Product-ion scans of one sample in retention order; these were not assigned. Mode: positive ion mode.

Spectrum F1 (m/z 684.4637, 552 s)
337.113 <7.9>;
338.111 <5.3>;
339.113 <3.9>;
365.139 <9.8>;
366.145 <10.6>;
367.148 <12.3>;
680.955 <9.5>;
681.456 <7.9>;
681.956 <4.3>;
684.464 <100.0>

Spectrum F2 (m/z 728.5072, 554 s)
117.093 <3.8>;
175.134 <3.1>;
447.299 <4.4>;
505.339 <3.9>;
621.423 <3.2>;
725.507 <13.0>;
725.842 <14.5>;
726.177 <11.7>;
726.510 <6.0>;
728.508 <100.0>

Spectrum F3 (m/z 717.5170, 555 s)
115.076 <45.3>;
117.092 <93.9>;
175.135 <91.2>;
233.177 <40.7>;
389.255 <98.8>;
447.298 <100.0>;
505.340 <91.5>;
563.383 <68.9>;
621.425 <54.1>;
679.468 <51.9>

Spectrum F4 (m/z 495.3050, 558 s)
184.076 <4.7>;
336.812 <5.2>;
495.305 <100.0>

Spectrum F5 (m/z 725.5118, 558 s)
117.092 <10.9>;
389.255 <11.9>;
438.294 <9.8>;
447.297 <13.5>;
496.333 <9.4>;
505.339 <11.5>;
563.382 <9.7>;
679.467 <10.0>;
723.403 <10.5>;
725.507 <100.0>

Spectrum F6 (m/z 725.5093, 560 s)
117.093 <11.0>;
409.272 <8.5>;
438.293 <8.9>;
447.301 <12.1>;
467.314 <11.0>;
496.338 <7.4>;
505.337 <8.2>;
679.470 <8.2>;
723.397 <7.6>;
725.508 <100.0>

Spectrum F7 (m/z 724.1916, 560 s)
117.092 <99.2>;
175.136 <67.6>;
389.255 <66.5>;
438.292 <75.0>;
447.298 <100.0>;
467.317 <61.3>;
496.335 <68.9>;
505.339 <67.9>;
563.377 <81.8>;
621.426 <94.3>

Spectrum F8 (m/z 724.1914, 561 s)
117.093 <81.4>;
389.254 <65.8>;
409.271 <76.7>;
438.290 <97.5>;
447.297 <100.0>;
467.315 <81.3>;
505.340 <74.9>;
563.383 <78.9>;
621.424 <95.3>;
679.468 <90.4>

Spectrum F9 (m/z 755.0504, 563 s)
117.092 <100.0>;
175.135 <96.7>;
184.075 <67.2>;
233.178 <52.1>;
389.255 <78.7>;
447.296 <77.4>;
505.341 <79.5>;
563.384 <81.9>;
621.423 <52.7>;
679.468 <71.2>

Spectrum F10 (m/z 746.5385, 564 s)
117.092 <100.0>;
175.135 <82.3>;
233.177 <40.7>;
389.255 <82.1>;
447.296 <91.3>;
505.339 <87.2>;
563.383 <61.2>;
621.425 <60.9>;
679.467 <48.0>;
737.515 <39.2>

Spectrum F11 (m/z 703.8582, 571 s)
87.044 <6.7>;
108.088 <6.3>;
115.077 <14.4>;
117.092 <18.4>;
157.123 <6.9>;
175.134 <16.6>;
233.177 <6.8>;
337.107 <6.6>;
365.140 <100.0>;
366.141 <20.3>

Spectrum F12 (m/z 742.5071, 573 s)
87.045 <4.3>;
117.094 <3.9>;
157.123 <2.7>;
447.302 <2.8>;
505.337 <3.0>;
563.383 <3.1>;
621.422 <2.9>;
679.471 <3.1>;
720.004 <3.0>;
742.503 <100.0>

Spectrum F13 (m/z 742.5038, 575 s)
87.046 <5.3>;
115.076 <3.7>;
117.093 <3.1>;
157.125 <3.9>;
175.133 <5.7>;
200.124 <3.1>;
203.131 <3.3>;
337.109 <4.2>;
447.295 <3.2>;
742.504 <100.0>

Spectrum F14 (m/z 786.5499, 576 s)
117.092 <4.1>;
175.135 <2.9>;
389.254 <3.4>;
447.298 <4.2>;
505.339 <4.3>;
563.382 <4.8>;
621.424 <3.1>;
679.466 <3.1>;
737.508 <2.7>;
786.549 <100.0>

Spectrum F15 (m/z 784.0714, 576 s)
117.092 <87.5>;
175.135 <88.0>;
186.126 <48.8>;
233.177 <46.6>;
389.255 <90.6>;
447.297 <100.0>;
505.339 <84.0>;
563.382 <76.4>;
621.423 <60.8>;
679.466 <47.1>

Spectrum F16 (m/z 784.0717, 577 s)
117.092 <92.9>;
175.135 <67.2>;
233.177 <40.4>;
389.255 <66.7>;
447.297 <100.0>;
505.340 <73.4>;
563.380 <84.9>;
621.424 <76.2>;
679.466 <58.6>;
737.512 <42.1>

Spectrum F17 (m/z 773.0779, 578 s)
117.092 <100.0>;
175.134 <77.0>;
233.176 <49.3>;
389.255 <76.0>;
447.296 <95.2>;
505.339 <72.6>;
563.382 <65.7>;
621.424 <65.7>;
679.465 <49.6>;
737.510 <44.7>

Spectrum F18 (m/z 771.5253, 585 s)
115.077 <4.6>;
117.092 <7.8>;
186.127 <5.2>;
337.107 <5.0>;
447.292 <5.1>;
505.336 <6.1>;
563.375 <3.5>;
621.426 <4.0>;
679.461 <4.1>;
771.524 <100.0>

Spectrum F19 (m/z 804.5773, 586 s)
117.092 <100.0>;
157.106 <45.5>;
175.134 <92.0>;
233.176 <58.0>;
389.253 <72.9>;
447.296 <76.7>;
505.340 <66.2>;
563.383 <53.7>;
621.422 <56.5>;
737.511 <47.0>

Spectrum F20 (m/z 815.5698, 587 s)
117.091 <4.4>;
175.134 <3.2>;
186.125 <3.1>;
389.254 <4.4>;
447.297 <5.1>;
505.338 <4.6>;
563.382 <4.3>;
621.424 <4.8>;
679.469 <4.1>;
815.570 <100.0>

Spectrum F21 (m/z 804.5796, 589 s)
117.092 <100.0>;
157.123 <51.5>;
175.134 <75.9>;
233.176 <49.3>;
389.254 <77.9>;
447.297 <94.3>;
505.337 <79.8>;
563.379 <69.8>;
621.424 <70.2>;
679.465 <55.6>

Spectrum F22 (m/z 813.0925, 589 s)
117.092 <92.4>;
175.134 <75.0>;
186.126 <68.1>;
233.176 <61.5>;
389.255 <80.6>;
447.296 <95.1>;
505.337 <100.0>;
563.384 <89.7>;
621.422 <91.8>;
679.467 <66.7>

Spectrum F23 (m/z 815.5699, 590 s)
117.092 <3.6>;
186.125 <3.4>;
389.254 <4.0>;
447.296 <5.2>;
505.338 <5.5>;
563.382 <5.0>;
621.425 <4.7>;
679.466 <3.8>;
737.509 <3.5>;
815.571 <100.0>

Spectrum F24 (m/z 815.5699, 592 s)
117.092 <3.9>;
175.135 <2.9>;
186.125 <3.3>;
389.253 <4.2>;
447.297 <5.4>;
505.337 <4.6>;
563.381 <5.1>;
621.423 <4.2>;
679.465 <4.3>;
815.569 <100.0>

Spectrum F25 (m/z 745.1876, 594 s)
117.092 <9.7>;
409.270 <11.3>;
438.291 <8.9>;
447.294 <10.1>;
467.314 <7.5>;
496.338 <8.6>;
505.337 <7.2>;
621.424 <7.4>;
737.504 <7.6>;
745.187 <100.0>

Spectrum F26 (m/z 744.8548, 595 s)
117.092 <10.1>;
389.253 <7.4>;
409.270 <9.4>;
438.290 <8.7>;
447.299 <10.9>;
467.314 <13.2>;
563.382 <9.5>;
621.420 <7.7>;
679.468 <8.3>;
744.854 <100.0>

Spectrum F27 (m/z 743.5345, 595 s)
117.092 <79.5>;
175.134 <100.0>;
389.254 <79.5>;
409.272 <64.5>;
438.293 <77.5>;
467.319 <97.7>;
467.816 <93.0>;
496.333 <96.7>;
679.473 <69.0>;
737.513 <89.1>

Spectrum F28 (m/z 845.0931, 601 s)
117.091 <6.1>;
186.125 <4.2>;
447.296 <5.5>;
505.336 <5.3>;
563.382 <4.1>;
621.424 <4.9>;
679.467 <6.1>;
737.508 <5.0>;
843.584 <6.8>;
845.093 <100.0>

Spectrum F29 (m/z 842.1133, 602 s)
117.093 <100.0>;
175.135 <84.4>;
186.125 <89.2>;
389.254 <67.3>;
447.296 <91.5>;
505.338 <85.4>;
563.380 <95.6>;
621.422 <91.7>;
679.466 <98.7>;
737.512 <67.4>

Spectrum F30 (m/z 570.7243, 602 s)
174.074 <12.0>;
175.071 <5.3>;
203.094 <5.7>;
232.116 <7.6>;
249.064 <6.1>;
389.253 <5.8>;
447.291 <5.7>;
505.333 <5.2>;
563.380 <7.6>;
570.723 <100.0>

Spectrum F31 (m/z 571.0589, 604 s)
174.073 <9.5>;
203.095 <7.2>;
233.115 <6.6>;
307.107 <6.3>;
337.107 <5.4>;
447.295 <6.7>;
505.338 <5.7>;
563.379 <5.6>;
569.050 <6.4>;
571.057 <100.0>

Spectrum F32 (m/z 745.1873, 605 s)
389.252 <6.6>;
409.269 <8.1>;
438.289 <10.0>;
447.295 <7.5>;
467.310 <10.0>;
496.332 <6.9>;
505.335 <7.5>;
679.464 <7.4>;
737.505 <8.7>;
745.187 <100.0>

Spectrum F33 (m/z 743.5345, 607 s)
117.091 <90.0>;
175.134 <81.8>;
389.253 <78.5>;
438.293 <100.0>;
447.294 <78.6>;
467.313 <96.6>;
505.339 <70.9>;
621.421 <79.5>;
679.466 <92.4>;
737.509 <79.6>

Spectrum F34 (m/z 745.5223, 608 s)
380.251 <10.4>;
389.252 <9.8>;
409.271 <12.1>;
438.292 <14.7>;
447.296 <9.5>;
467.313 <15.4>;
496.333 <10.3>;
679.466 <9.3>;
737.515 <12.5>;
745.521 <100.0>

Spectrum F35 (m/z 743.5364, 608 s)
117.092 <100.0>;
175.133 <59.6>;
409.272 <54.3>;
438.293 <60.0>;
447.297 <72.4>;
467.313 <71.2>;
496.334 <75.5>;
505.338 <64.6>;
621.425 <64.9>;
737.511 <65.1>

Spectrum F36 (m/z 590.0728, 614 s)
174.074 <6.0>;
175.072 <3.3>;
203.095 <4.9>;
249.064 <3.7>;
261.136 <3.3>;
447.294 <5.5>;
467.315 <2.9>;
505.339 <4.5>;
563.383 <4.7>;
590.071 <100.0>

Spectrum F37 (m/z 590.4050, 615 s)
117.093 <4.8>;
174.073 <6.0>;
175.071 <5.0>;
203.095 <6.2>;
249.065 <4.5>;
389.251 <4.9>;
447.293 <5.2>;
505.337 <6.2>;
563.380 <4.9>;
590.405 <100.0>

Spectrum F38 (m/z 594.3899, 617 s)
174.073 <57.7>;
203.093 <36.6>;
209.034 <35.9>;
247.050 <29.0>;
249.064 <43.5>;
365.146 <39.6>;
563.380 <36.9>;
590.738 <38.6>;
591.074 <100.0>;
591.410 <58.8>

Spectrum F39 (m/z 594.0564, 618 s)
174.073 <27.2>;
209.033 <10.6>;
249.061 <15.5>;
307.106 <14.2>;
481.232 <11.2>;
505.341 <10.8>;
590.406 <27.3>;
590.738 <100.0>;
591.075 <46.0>;
591.411 <13.9>

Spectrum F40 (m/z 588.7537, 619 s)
117.093 <46.2>;
155.080 <85.7>;
174.074 <79.1>;
203.095 <49.8>;
232.116 <80.2>;
389.250 <61.4>;
447.298 <100.0>;
505.337 <90.0>;
558.019 <52.5>;
563.378 <66.8>

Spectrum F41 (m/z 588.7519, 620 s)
155.080 <65.5>;
174.071 <60.4>;
175.071 <51.8>;
203.095 <99.6>;
232.114 <49.9>;
389.249 <45.4>;
447.298 <69.7>;
505.337 <45.0>;
558.020 <100.0>;
563.382 <43.5>

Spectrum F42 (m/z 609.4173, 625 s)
117.092 <5.5>;
155.079 <4.4>;
174.072 <9.3>;
203.094 <8.4>;
232.115 <10.6>;
389.255 <5.6>;
447.296 <8.6>;
505.337 <7.2>;
563.384 <5.0>;
609.419 <100.0>

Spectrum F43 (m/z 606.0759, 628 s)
155.080 <74.1>;
174.073 <100.0>;
203.094 <82.6>;
204.093 <37.0>;
232.115 <86.0>;
233.111 <36.1>;
249.061 <39.1>;
261.137 <75.3>;
389.254 <35.4>;
447.295 <58.7>

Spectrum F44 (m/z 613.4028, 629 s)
174.073 <41.3>;
203.094 <43.4>;
232.116 <35.2>;
247.048 <25.1>;
249.062 <40.1>;
365.148 <24.7>;
423.191 <27.1>;
609.753 <46.6>;
610.085 <100.0>;
610.422 <75.4>

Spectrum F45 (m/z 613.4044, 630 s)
174.074 <36.7>;
203.094 <19.2>;
232.117 <22.3>;
247.048 <17.4>;
249.063 <26.3>;
307.105 <19.5>;
447.296 <18.7>;
609.750 <53.3>;
610.087 <100.0>;
610.421 <59.6>

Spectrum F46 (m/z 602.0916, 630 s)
117.092 <66.9>;
174.073 <36.2>;
380.247 <47.1>;
389.254 <76.7>;
409.269 <58.7>;
438.290 <33.9>;
447.294 <100.0>;
467.311 <36.2>;
505.338 <65.7>;
563.385 <34.8>

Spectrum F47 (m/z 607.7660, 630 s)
155.080 <79.2>;
174.073 <97.6>;
203.094 <100.0>;
232.115 <98.6>;
233.111 <49.2>;
249.065 <49.0>;
261.137 <59.7>;
389.253 <57.6>;
447.295 <65.0>;
505.335 <46.8>

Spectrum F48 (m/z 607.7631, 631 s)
155.079 <53.8>;
174.073 <100.0>;
203.094 <80.4>;
232.114 <86.5>;
249.063 <54.2>;
261.135 <50.5>;
389.256 <53.5>;
438.288 <55.5>;
447.298 <60.6>;
505.337 <62.0>

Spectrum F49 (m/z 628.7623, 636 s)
174.075 <6.6>;
203.092 <8.0>;
232.115 <6.9>;
249.065 <4.5>;
409.270 <5.3>;
447.296 <5.9>;
505.336 <7.7>;
563.383 <7.1>;
621.421 <8.5>;
628.765 <100.0>

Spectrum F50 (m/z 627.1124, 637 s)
174.074 <7.2>;
232.115 <7.6>;
409.267 <9.6>;
447.298 <12.2>;
505.338 <11.0>;
542.014 <7.7>;
563.377 <8.9>;
621.418 <7.8>;
624.037 <100.0>;
625.040 <15.0>

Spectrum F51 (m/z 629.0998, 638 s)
117.092 <4.9>;
389.252 <6.9>;
409.267 <4.5>;
438.289 <5.2>;
447.295 <9.9>;
467.309 <5.0>;
505.337 <6.3>;
563.381 <6.1>;
621.422 <7.6>;
629.099 <100.0>

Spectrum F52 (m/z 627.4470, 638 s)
117.092 <19.4>;
174.073 <18.8>;
389.254 <24.9>;
409.271 <17.8>;
447.295 <32.9>;
467.311 <19.0>;
505.337 <26.9>;
563.381 <26.5>;
621.423 <21.5>;
624.038 <100.0>

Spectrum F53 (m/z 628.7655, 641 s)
117.092 <5.7>;
174.073 <6.4>;
203.095 <6.8>;
232.114 <5.8>;
389.253 <8.5>;
447.295 <10.8>;
505.338 <9.6>;
563.382 <7.9>;
621.424 <8.3>;
628.764 <100.0>

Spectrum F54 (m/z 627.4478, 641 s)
117.091 <39.9>;
174.074 <36.9>;
389.254 <56.0>;
409.270 <36.8>;
447.296 <59.0>;
467.309 <37.4>;
505.336 <61.2>;
563.378 <40.6>;
621.419 <57.5>;
624.036 <100.0>

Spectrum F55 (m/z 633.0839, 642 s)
174.074 <55.4>;
203.094 <28.7>;
249.066 <30.7>;
307.104 <20.7>;
505.335 <21.6>;
563.382 <25.3>;
621.423 <26.5>;
629.436 <91.2>;
629.767 <100.0>;
630.105 <46.0>

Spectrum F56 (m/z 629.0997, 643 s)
117.091 <5.5>;
174.073 <4.8>;
203.094 <4.8>;
389.251 <6.4>;
409.269 <5.5>;
447.295 <8.3>;
505.337 <8.5>;
563.380 <7.0>;
621.422 <7.2>;
629.100 <100.0>

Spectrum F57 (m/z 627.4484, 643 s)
117.092 <46.2>;
174.073 <51.9>;
232.116 <53.3>;
389.254 <48.4>;
438.293 <37.7>;
447.294 <87.5>;
505.338 <67.9>;
563.382 <49.2>;
621.420 <62.0>;
624.038 <100.0>

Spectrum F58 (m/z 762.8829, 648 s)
117.092 <100.0>;
175.132 <87.5>;
409.269 <79.5>;
447.297 <71.5>;
467.312 <72.9>;
496.332 <56.2>;
505.338 <93.4>;
563.377 <64.4>;
621.422 <88.2>;
737.504 <75.5>

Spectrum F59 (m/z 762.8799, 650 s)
117.092 <100.0>;
175.133 <80.6>;
438.292 <78.0>;
438.792 <60.4>;
447.297 <70.1>;
467.312 <60.8>;
496.337 <68.4>;
563.375 <56.5>;
621.419 <76.2>;
679.462 <76.2>

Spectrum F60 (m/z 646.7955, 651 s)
117.093 <48.1>;
175.134 <29.0>;
337.107 <100.0>;
380.249 <28.7>;
389.252 <43.6>;
409.268 <28.1>;
438.290 <27.7>;
505.340 <39.1>;
563.377 <34.9>;
621.423 <31.5>

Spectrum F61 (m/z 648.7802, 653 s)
337.107 <53.7>;
389.253 <12.6>;
409.269 <11.3>;
438.292 <9.8>;
447.294 <22.7>;
467.310 <11.1>;
505.335 <18.0>;
563.379 <14.1>;
621.424 <16.7>;
648.782 <100.0>

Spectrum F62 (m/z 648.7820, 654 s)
117.092 <11.6>;
337.107 <50.0>;
389.254 <16.9>;
409.270 <10.7>;
438.292 <12.6>;
447.294 <19.2>;
505.337 <16.2>;
563.380 <15.1>;
621.423 <13.7>;
648.782 <100.0>

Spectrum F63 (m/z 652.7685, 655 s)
174.072 <18.1>;
203.094 <12.3>;
232.114 <13.9>;
249.063 <15.9>;
261.136 <12.6>;
337.106 <100.0>;
338.108 <19.9>;
649.115 <35.8>;
649.447 <28.1>;
649.786 <12.1>

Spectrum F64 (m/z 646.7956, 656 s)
117.091 <62.9>;
175.134 <51.9>;
337.104 <60.4>;
389.252 <79.0>;
409.269 <55.9>;
438.290 <51.7>;
447.297 <100.0>;
505.337 <79.1>;
563.378 <74.2>;
621.421 <69.2>

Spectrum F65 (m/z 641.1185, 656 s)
117.092 <65.4>;
380.248 <47.9>;
389.252 <81.1>;
409.269 <51.7>;
438.290 <66.1>;
447.294 <100.0>;
467.314 <57.0>;
505.336 <83.5>;
563.380 <59.8>;
621.418 <50.3>

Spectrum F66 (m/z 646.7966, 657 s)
117.091 <75.0>;
337.105 <67.3>;
389.253 <90.9>;
409.269 <56.9>;
438.290 <68.8>;
447.294 <100.0>;
467.312 <56.5>;
505.337 <90.0>;
563.378 <79.6>;
621.423 <94.2>

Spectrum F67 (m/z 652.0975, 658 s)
174.072 <12.1>;
203.094 <7.4>;
232.116 <9.3>;
249.065 <7.3>;
337.106 <30.7>;
621.418 <7.1>;
648.446 <79.4>;
648.780 <100.0>;
649.114 <51.4>;
649.450 <21.0>

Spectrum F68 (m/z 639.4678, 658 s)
117.091 <77.9>;
175.133 <55.0>;
389.253 <100.0>;
409.271 <76.2>;
438.288 <60.9>;
447.294 <86.3>;
467.312 <48.6>;
505.337 <66.3>;
563.381 <49.4>;
621.417 <47.5>

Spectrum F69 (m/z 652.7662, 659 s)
174.073 <53.9>;
203.094 <41.9>;
209.032 <26.8>;
232.117 <36.7>;
249.064 <41.4>;
307.106 <29.1>;
337.106 <100.0>;
563.379 <30.8>;
649.115 <63.7>;
649.452 <37.6>

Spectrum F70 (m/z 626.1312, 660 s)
87.043 <2.2>;
117.093 <2.4>;
477.993 <2.3>;
478.993 <3.7>;
540.014 <4.2>;
541.011 <9.8>;
559.022 <2.5>;
622.032 <11.5>;
623.036 <100.0>;
624.037 <17.8>

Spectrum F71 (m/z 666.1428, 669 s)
117.091 <54.2>;
175.135 <44.8>;
389.252 <73.4>;
409.269 <54.9>;
438.291 <58.1>;
447.295 <100.0>;
467.309 <37.4>;
505.336 <74.3>;
563.379 <51.1>;
621.419 <52.1>

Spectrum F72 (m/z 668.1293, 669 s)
117.091 <10.6>;
389.255 <14.0>;
409.269 <12.6>;
438.286 <11.6>;
447.296 <20.3>;
467.312 <13.3>;
505.336 <14.3>;
563.379 <13.9>;
621.422 <16.7>;
668.128 <100.0>

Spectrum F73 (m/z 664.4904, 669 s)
175.133 <65.0>;
380.248 <69.3>;
389.253 <81.9>;
409.265 <70.9>;
438.290 <74.0>;
447.295 <100.0>;
467.314 <60.4>;
505.337 <71.6>;
563.378 <90.3>;
621.422 <75.7>

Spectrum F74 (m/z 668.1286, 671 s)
389.254 <10.8>;
409.269 <12.3>;
438.291 <15.8>;
447.297 <17.7>;
467.310 <12.6>;
496.332 <10.3>;
505.336 <13.8>;
563.383 <12.8>;
621.421 <13.7>;
668.129 <100.0>

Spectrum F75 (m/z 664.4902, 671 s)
117.091 <61.9>;
175.134 <54.0>;
389.251 <73.7>;
409.270 <67.3>;
438.290 <58.2>;
447.295 <100.0>;
467.312 <64.9>;
505.337 <91.0>;
563.378 <67.0>;
621.420 <76.0>

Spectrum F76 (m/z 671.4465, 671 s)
174.074 <8.0>;
232.115 <7.0>;
249.066 <6.7>;
621.424 <6.0>;
667.460 <6.0>;
667.795 <77.0>;
668.128 <100.0>;
668.463 <68.9>;
668.797 <23.6>;
669.130 <7.4>

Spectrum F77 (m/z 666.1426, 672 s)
117.091 <76.0>;
389.254 <62.8>;
409.269 <58.5>;
438.292 <62.8>;
447.295 <97.0>;
467.312 <54.4>;
496.335 <54.2>;
505.339 <100.0>;
563.380 <77.1>;
621.422 <68.8>

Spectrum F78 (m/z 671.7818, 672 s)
174.073 <15.4>;
203.094 <16.3>;
232.116 <14.5>;
249.062 <14.3>;
365.148 <12.2>;
667.799 <16.5>;
668.130 <100.0>;
668.462 <81.2>;
668.797 <37.9>;
669.135 <13.3>

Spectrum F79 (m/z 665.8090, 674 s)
117.092 <71.7>;
380.249 <52.2>;
389.253 <80.9>;
409.268 <65.1>;
438.290 <74.2>;
447.296 <100.0>;
467.311 <67.9>;
505.337 <85.3>;
563.381 <66.8>;
621.422 <83.5>

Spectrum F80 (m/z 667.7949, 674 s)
117.091 <7.5>;
389.253 <8.8>;
409.269 <8.5>;
438.289 <10.1>;
447.294 <11.4>;
496.333 <6.3>;
505.336 <8.9>;
563.381 <9.1>;
621.422 <9.4>;
667.794 <100.0>

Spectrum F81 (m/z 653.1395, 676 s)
87.044 <11.8>;
108.087 <13.8>;
117.091 <18.7>;
137.107 <14.3>;
157.123 <15.6>;
175.134 <16.7>;
233.175 <14.4>;
337.105 <100.0>;
447.293 <13.3>;
505.337 <10.1>

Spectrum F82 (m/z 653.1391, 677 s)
108.087 <31.1>;
115.077 <11.7>;
117.093 <25.1>;
175.135 <15.9>;
337.106 <100.0>;
338.112 <18.6>;
389.257 <10.0>;
447.294 <14.6>;
505.333 <11.0>;
563.379 <14.4>

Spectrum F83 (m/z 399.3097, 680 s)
115.964 <4.4>;
116.972 <6.0>;
117.960 <3.3>;
133.975 <3.9>;
147.117 <4.1>;
149.988 <3.7>;
248.071 <4.5>;
352.677 <12.7>;
353.185 <5.5>;
399.310 <100.0>

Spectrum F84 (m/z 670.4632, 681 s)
174.072 <3.0>;
203.094 <2.9>;
232.116 <2.6>;
447.293 <2.6>;
563.378 <3.1>;
667.460 <98.3>;
667.795 <100.0>;
668.129 <72.8>;
668.463 <30.3>;
668.797 <10.6>

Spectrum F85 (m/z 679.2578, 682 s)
117.091 <8.3>;
175.134 <4.3>;
337.106 <45.9>;
338.112 <7.1>;
365.137 <100.0>;
366.141 <23.6>;
467.313 <6.0>;
563.377 <4.4>;
676.784 <4.9>;
677.458 <5.0>

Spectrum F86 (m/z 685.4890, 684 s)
175.134 <64.5>;
389.254 <49.6>;
409.269 <45.9>;
438.294 <100.0>;
447.289 <68.5>;
496.332 <48.3>;
505.335 <48.6>;
563.375 <39.3>;
621.428 <50.7>;
679.459 <43.1>

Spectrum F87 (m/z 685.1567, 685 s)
117.090 <65.5>;
389.253 <100.0>;
409.270 <98.2>;
438.796 <62.5>;
447.292 <76.4>;
496.334 <82.5>;
505.338 <56.2>;
563.381 <78.4>;
621.421 <83.0>;
679.463 <83.3>

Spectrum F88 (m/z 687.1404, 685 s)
389.251 <9.5>;
409.267 <9.0>;
438.289 <8.8>;
447.294 <10.1>;
496.335 <8.6>;
505.333 <11.3>;
563.379 <11.5>;
621.419 <8.6>;
679.460 <10.4>;
687.143 <100.0>

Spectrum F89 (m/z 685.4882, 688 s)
117.092 <70.8>;
175.133 <65.4>;
389.253 <87.1>;
409.268 <63.0>;
438.290 <81.4>;
447.296 <100.0>;
505.338 <93.1>;
563.378 <65.2>;
621.421 <86.4>;
679.464 <92.7>

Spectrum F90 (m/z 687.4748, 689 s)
175.133 <11.4>;
389.252 <12.8>;
409.268 <13.4>;
438.290 <11.5>;
447.295 <15.3>;
467.310 <12.1>;
505.336 <11.5>;
621.421 <10.8>;
679.465 <13.8>;
687.477 <100.0>

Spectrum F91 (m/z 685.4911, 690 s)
117.091 <76.3>;
175.133 <62.5>;
389.250 <72.4>;
409.270 <87.4>;
438.289 <85.8>;
447.295 <100.0>;
467.312 <83.9>;
505.337 <80.4>;
563.378 <78.6>;
679.464 <88.9>

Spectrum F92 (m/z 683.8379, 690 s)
117.092 <79.1>;
389.252 <65.9>;
409.269 <77.7>;
438.292 <79.7>;
447.294 <100.0>;
467.313 <64.3>;
505.336 <78.8>;
563.379 <71.1>;
621.421 <94.2>;
679.461 <94.7>

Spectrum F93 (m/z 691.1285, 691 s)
174.072 <7.7>;
249.064 <5.9>;
261.135 <5.6>;
621.420 <6.3>;
679.458 <6.2>;
687.139 <13.4>;
687.475 <100.0>;
687.810 <78.5>;
688.143 <33.6>;
688.471 <10.2>

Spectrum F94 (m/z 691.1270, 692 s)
174.074 <9.3>;
203.094 <9.0>;
249.062 <8.8>;
261.136 <6.7>;
621.417 <6.3>;
687.137 <17.5>;
687.476 <100.0>;
687.810 <88.5>;
688.143 <42.0>;
688.480 <12.4>

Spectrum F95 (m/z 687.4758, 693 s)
409.268 <13.7>;
438.290 <11.7>;
447.294 <15.6>;
467.311 <12.7>;
496.332 <10.5>;
505.337 <9.6>;
563.378 <9.6>;
621.420 <9.6>;
679.464 <13.4>;
687.476 <100.0>

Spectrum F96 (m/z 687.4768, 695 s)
389.251 <12.2>;
409.269 <11.4>;
438.287 <13.3>;
447.295 <12.3>;
467.308 <11.3>;
505.338 <12.5>;
563.378 <10.5>;
621.421 <13.6>;
679.462 <14.3>;
687.476 <100.0>

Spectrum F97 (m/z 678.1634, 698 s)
337.106 <50.7>;
365.137 <100.0>;
366.140 <19.6>;
380.250 <13.5>;
389.248 <14.8>;
438.292 <19.3>;
447.295 <18.5>;
467.310 <17.0>;
496.334 <15.2>;
505.334 <15.4>

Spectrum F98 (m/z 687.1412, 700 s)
117.092 <6.3>;
409.268 <8.4>;
438.288 <6.1>;
447.294 <9.7>;
467.310 <6.5>;
496.333 <6.7>;
505.337 <7.8>;
621.421 <7.8>;
679.462 <7.8>;
687.142 <100.0>

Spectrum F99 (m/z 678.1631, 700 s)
117.091 <12.5>;
175.132 <8.3>;
337.106 <48.2>;
365.136 <100.0>;
366.140 <13.6>;
380.250 <10.7>;
389.252 <10.2>;
409.272 <10.2>;
438.290 <8.5>;
447.293 <11.2>

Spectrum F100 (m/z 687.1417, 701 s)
117.091 <7.8>;
389.251 <7.3>;
409.268 <8.1>;
438.290 <8.2>;
447.293 <9.8>;
467.312 <7.1>;
505.336 <6.5>;
621.419 <6.5>;
679.461 <8.4>;
687.142 <100.0>

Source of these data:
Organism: Homo sapiens
Acquired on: maXis
Preparation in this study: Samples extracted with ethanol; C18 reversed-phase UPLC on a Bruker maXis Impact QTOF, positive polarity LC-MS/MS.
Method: C18 RP-UPLC maXis Impact positive mode
Material: feces
Clinical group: healthy late preterm infant
Keywords: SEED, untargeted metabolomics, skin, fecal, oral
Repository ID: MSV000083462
